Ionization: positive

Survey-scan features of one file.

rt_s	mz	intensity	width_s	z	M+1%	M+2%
1019	408.320	4.9e1	5	-	-	-
1020	266.175	2.4e2	7	-	-	-
1020	312.328	3.6e2	4	1	24	-
1020	649.656	5.1e1	4	-	-	-
1021	250.181	3.4e2	7	-	-	-
1026	685.437	2.2e2	6	1	44	-
1027	750.526	1.9e2	5	1	54	-
1027	663.457	1.2e2	5	-	-	-
1027	750.532	1.8e2	6	1	55	-
1027	708.517	1.6e2	6	-	-	-
1027	764.544	1.5e2	5	1	47	-
1027	763.522	1.3e2	6	-	-	-
1029	580.577	5.5e1	5	-	-	-
1030	441.304	8.7e1	12	-	-	-
1030	419.320	6.3e1	11	-	-	-
1031	634.626	5.3e1	22	-	-	-
1034	590.568	5.1e1	25	-	-	-
1035	592.579	5.8e1	31	-	-	-
1038	273.170	5.0e1	6	-	-	-
1039	399.315	5.4e1	5	-	-	-
1042	578.564	5.1e1	18	-	-	-
1043	352.362	7.4e1	3	1	27	-
1044	606.593	5.8e1	14	-	-	-
1049	580.582	4.9e1	13	-	-	-
1052	606.592	5.3e1	3	-	-	-
1055	171.187	6.4e1	2	-	-	-
1055	102.128	7.4e1	7	-	-	-
1056	467.105	5.3e2	3	1	45	-
1056	469.110	1.8e2	2	-	-	-
1056	105.957	5.7e1	11	-	-	-
1057	226.956	1.3e2	14	-	-	-
1058	430.918	8.4e1	10	-	-	-
1058	158.965	7.8e1	9	-	-	-
1058	265.964	5.9e1	6	-	-	-
1059	226.953	1.4e2	5	-	-	-
1059	498.901	4.9e1	5	-	-	-
1061	265.969	6.0e1	9	-	-	-
1061	580.575	5.3e1	7	-	-	-
1062	606.593	5.3e1	6	-	-	-
1064	578.570	5.0e1	8	-	-	-
